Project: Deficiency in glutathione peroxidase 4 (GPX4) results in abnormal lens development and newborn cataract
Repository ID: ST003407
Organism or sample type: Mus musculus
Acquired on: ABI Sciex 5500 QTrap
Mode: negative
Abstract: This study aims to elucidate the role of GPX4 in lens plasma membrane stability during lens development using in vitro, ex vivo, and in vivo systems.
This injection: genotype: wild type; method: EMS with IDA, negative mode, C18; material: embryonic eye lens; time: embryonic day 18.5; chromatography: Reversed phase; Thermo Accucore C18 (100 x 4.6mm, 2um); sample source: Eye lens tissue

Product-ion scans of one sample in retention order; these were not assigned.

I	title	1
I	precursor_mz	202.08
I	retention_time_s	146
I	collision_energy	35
          mz    rel. int.
=========================
      164.12        10000
      166.24         7648
      164.68         1475
END

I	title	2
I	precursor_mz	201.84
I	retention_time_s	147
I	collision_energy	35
          mz    rel. int.
=========================
      164.24        10000
      166.27         3007
END

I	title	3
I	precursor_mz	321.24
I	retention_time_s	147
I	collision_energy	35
          mz    rel. int.
=========================
      300.42        10000
      260.35         5432
      216.50         4898
      147.35         4495
      280.32         3689
      242.45         3489
      142.40         2818
      190.44         2818
      252.13         2012
      302.48         1946
      196.98         1610
      244.08         1610
      284.82         1610
      303.32         1610
      223.35         1543
      160.36         1476
      232.55         1476
      236.22         1208
      204.50         1006
      208.47         1006
      128.21          805
      248.18          805
END

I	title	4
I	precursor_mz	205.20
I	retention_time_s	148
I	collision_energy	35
          mz    rel. int.
=========================
      164.39        10000
      120.36         5492
      184.29         4637
      205.33         4026
      158.35         2562
      133.92         1098
      148.27         1098
      116.39          854
      119.66          610
      176.38          488
END

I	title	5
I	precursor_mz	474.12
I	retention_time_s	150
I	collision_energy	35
          mz    rel. int.
=========================
      349.33        10000
END

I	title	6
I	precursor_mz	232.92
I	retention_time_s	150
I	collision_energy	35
          mz    rel. int.
=========================
      214.46        10000
      188.66         7980
      186.26         5136
      187.07         4463
      116.28         3652
      192.60         2702
      130.17         1893
      140.38         1622
      192.20         1486
      212.22         1082
      148.14          541
END

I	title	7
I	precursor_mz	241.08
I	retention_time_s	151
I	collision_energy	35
          mz    rel. int.
=========================
      220.38        10000
      132.34         7335
      196.34         6793
      136.30         5274
      158.49         4295
      116.30         3694
      156.51         2663
      130.20         2227
      200.42         2066
      150.31         1958
      154.71         1685
      160.37         1413
      172.25         1359
      180.24         1304
      112.09          761
      170.17          707
      151.15          652
      192.09          489
      221.27          489
      145.92          435
      154.14          435
END

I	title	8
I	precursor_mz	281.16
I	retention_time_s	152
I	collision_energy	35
          mz    rel. int.
=========================
      260.38        10000
      240.44         8366
      216.26         6847
      262.86         5335
      196.32         4605
      176.51         4424
      281.12         3635
      236.48         3151
      172.57         2364
      232.45         2242
      252.50         2122
      200.41         2060
      220.36         1879
      156.33         1818
      166.34         1757
      234.20         1575
      192.48         1334
      223.68         1272
      207.24         1091
      218.15          970
      128.40          727
      214.25          727
END

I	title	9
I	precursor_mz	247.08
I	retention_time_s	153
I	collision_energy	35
          mz    rel. int.
=========================
      200.48        10000
      206.43         5094
      226.25         4090
      198.20         2767
      176.30         1761
      226.96         1761
      178.46         1635
      170.57         1572
      180.41         1510
      162.39         1320
      182.16         1320
      199.64          817
      130.61          629
      228.77          629
      156.34          566
      208.44          566
      118.17          440
END

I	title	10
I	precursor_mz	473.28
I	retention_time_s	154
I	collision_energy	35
          mz    rel. int.
=========================
      348.69        10000
END

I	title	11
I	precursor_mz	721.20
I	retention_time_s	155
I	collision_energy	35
          mz    rel. int.
=========================
      360.58        10000
      556.63         9756
      468.58         8052
      492.45         7318
      358.45         6830
      536.46         6830
      560.53         6585
      480.60         6341
      578.45         5367
      388.56         5122
      340.46         4878
      502.42         4878
      430.31         4633
      512.51         4389
      398.39         4148
      408.47         4148
      596.60         3904
      558.75         3659
      396.52         3415
      418.17         3415
      452.36         3415
      496.43         3415
END

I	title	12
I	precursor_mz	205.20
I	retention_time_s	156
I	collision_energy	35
          mz    rel. int.
=========================
      164.34        10000
      120.23         5528
      116.37         3792
      184.34         3527
      140.36         3264
      205.30         1896
      132.23         1474
      161.29         1422
      144.30         1369
      176.29         1369
      160.28         1316
      128.33         1053
      186.48          948
      136.33          895
      124.32          842
      158.20          737
      154.13          579
      140.02          527
END

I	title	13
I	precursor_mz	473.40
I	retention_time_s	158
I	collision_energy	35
          mz    rel. int.
=========================
      472.68        10000
END

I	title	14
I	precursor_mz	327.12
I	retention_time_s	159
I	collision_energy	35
          mz    rel. int.
=========================
      306.42        10000
      242.31         7982
      286.34         3493
      308.22         1866
      266.46         1801
      298.30         1432
      308.77         1259
      214.58         1237
      278.37         1237
      220.56         1215
      178.41         1128
      154.54         1106
      203.00         1041
      216.21         1041
      222.40          954
      246.25          933
      184.32          824
      213.78          716
      198.21          694
      116.28          651
      244.43          651
      162.46          629
END

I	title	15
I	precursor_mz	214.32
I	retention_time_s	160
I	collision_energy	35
          mz    rel. int.
=========================
      155.39        10000
      214.62         1745
      156.58         1368
END

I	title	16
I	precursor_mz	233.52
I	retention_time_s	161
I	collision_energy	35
          mz    rel. int.
=========================
      233.26        10000
      233.70         4882
      215.37         2559
      213.41         1395
      215.91          697
END

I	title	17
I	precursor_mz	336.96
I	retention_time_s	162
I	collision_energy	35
          mz    rel. int.
=========================
      316.50        10000
      232.38         6573
      318.49         5086
      214.41         4914
      118.35         4801
      212.40         2858
      272.42         2743
      252.49         2344
      248.52         2229
      296.44         2173
      216.25         2002
      204.22         1714
      182.41         1486
      276.36         1429
      172.11         1372
      192.23         1372
      236.21         1143
      298.54         1143
      300.33         1086
      188.36          857
      220.31          800
      308.34          800
END

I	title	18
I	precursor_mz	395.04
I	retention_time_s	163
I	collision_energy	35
          mz    rel. int.
=========================
      354.52        10000
      374.39         6481
      334.41         6391
      314.41         4087
      306.53         3174
      330.63         2869
      328.22         2609
      222.11         2217
      270.49         2217
      376.29         2217
      310.52         2087
      250.48         2000
      226.35         1392
      308.48         1392
      274.25         1304
      238.36         1217
      294.40         1217
      246.36         1174
      296.33         1174
      326.41         1174
      336.10         1087
      198.45         1044
END

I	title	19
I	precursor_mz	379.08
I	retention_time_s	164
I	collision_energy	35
          mz    rel. int.
=========================
      358.43        10000
      318.46         6454
      338.49         6057
      298.20         3763
      314.46         3262
      332.53         3155
      360.52         2546
      254.41         2295
      350.05         2222
      230.39         2115
      334.43         1792
      274.41         1577
      234.47         1541
      297.12         1398
      294.20         1362
      210.36         1290
      290.30         1039
      214.36         1004
      302.22          932
      232.37          896
      278.47          896
      212.34          860
END

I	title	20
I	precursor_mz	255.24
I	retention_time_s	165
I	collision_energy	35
          mz    rel. int.
=========================
      214.35        10000
      234.36         8372
      194.16         6508
      210.70         6279
      170.39         4418
      188.32         4301
      208.30         3836
      152.79         3719
      142.40         3372
      186.42         2557
      154.92         2441
      236.64         2441
      255.35         2093
      152.14         1976
      170.89         1859
      192.35         1511
      172.56         1395
      140.75         1046
      158.23         1046
      219.27          814
      157.08          465
END

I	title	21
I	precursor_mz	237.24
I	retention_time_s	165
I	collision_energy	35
          mz    rel. int.
=========================
      216.33        10000
      152.39         6710
      176.26         3233
      170.38         2396
      130.42         2337
      196.26         2278
      132.26         2157
      188.37         2157
      208.36         1978
      148.38         1737
      200.57         1678
      166.22         1079
      168.46         1018
      218.54         1018
      134.40          958
      208.90          779
      197.01          719
      153.19          599
END

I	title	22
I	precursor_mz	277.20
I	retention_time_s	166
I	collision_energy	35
          mz    rel. int.
=========================
      192.41        10000
      213.77         5586
      232.62         3604
      256.25         3289
      236.12         1216
      216.43         1082
      188.43          991
      212.64          856
      204.60          721
      228.35          721
      132.00          405
END

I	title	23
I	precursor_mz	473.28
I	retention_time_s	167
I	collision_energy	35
          mz    rel. int.
=========================
      452.40        10000
      372.43         9503
      302.73         7500
END

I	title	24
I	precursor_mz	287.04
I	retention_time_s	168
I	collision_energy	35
          mz    rel. int.
=========================
      232.36        10000
      132.41         2734
      182.47         1553
      214.31         1423
      112.29         1230
      226.44          760
      116.17          744
      246.44          550
      242.66          453
      286.68          453
      267.02          437
      113.10          421
END

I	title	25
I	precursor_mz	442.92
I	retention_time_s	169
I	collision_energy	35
          mz    rel. int.
=========================
      352.40        10000
      422.34         7152
      334.35         7018
      318.28         6159
      362.52         5959
      298.31         5630
      382.46         5630
      402.40         4769
      300.55         3509
      358.48         3445
      374.25         2913
      342.36         2781
      372.59         2648
      112.38         2120
      234.26         2120
      316.45         2120
      226.54         2053
      336.24         2053
      348.36         1987
      376.53         1987
      338.29         1920
      346.20         1788
END

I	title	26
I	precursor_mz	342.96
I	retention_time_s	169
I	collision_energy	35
          mz    rel. int.
=========================
      302.49        10000
      322.38         9276
      298.42         3364
      238.41         3077
      324.52         2980
      314.32         2740
      214.47         2595
      254.58         2355
      242.29         2260
      282.24         2211
      262.24         1778
      296.41         1586
      274.32         1394
      280.32         1298
      160.08         1154
      216.72         1154
      234.29         1154
      303.50         1154
      226.57         1105
      282.78         1009
      198.53          913
      194.40          865
END

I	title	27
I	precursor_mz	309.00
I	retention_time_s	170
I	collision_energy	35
          mz    rel. int.
=========================
      204.32        10000
      135.34         5773
      224.28         2399
      268.38         2376
      288.41         1970
      248.37         1019
      220.26          950
      244.43          927
      246.70          883
      160.33          860
      242.21          770
      222.41          679
      260.43          679
      200.38          634
      240.39          634
      290.58          634
      216.48          611
      202.34          566
END

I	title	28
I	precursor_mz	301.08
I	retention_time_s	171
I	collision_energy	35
          mz    rel. int.
=========================
      216.38        10000
      196.29         7425
      232.53         7425
      260.40         4775
      254.14         4242
      240.43         3789
      238.21         3183
      220.55         2575
      176.36         2121
      280.32         2121
      236.51         2046
      152.34         1971
      214.28         1818
      198.33         1440
      182.61         1365
      156.43         1288
      186.66         1212
      280.85          758
      212.13          606
      272.09          454
END

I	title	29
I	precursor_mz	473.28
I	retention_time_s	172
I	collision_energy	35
          mz    rel. int.
=========================
      452.46        10000
      412.28         6898
      392.45         6209
      300.38         5174
      328.38         5174
      348.34         4138
END

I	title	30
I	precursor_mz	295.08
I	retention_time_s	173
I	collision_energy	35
          mz    rel. int.
=========================
      276.56        10000
      254.42         7060
      274.34         6763
      170.30         6470
      168.33         4707
      230.34         4216
      190.55         3825
      178.87         2942
      232.41         2157
      142.44         1666
      194.27         1666
      234.49         1471
      244.17         1471
      146.19         1274
      222.36         1274
      182.52         1177
      246.55         1177
      178.23         1079
      164.42          980
      208.51          980
      266.15          980
      210.84          883
END
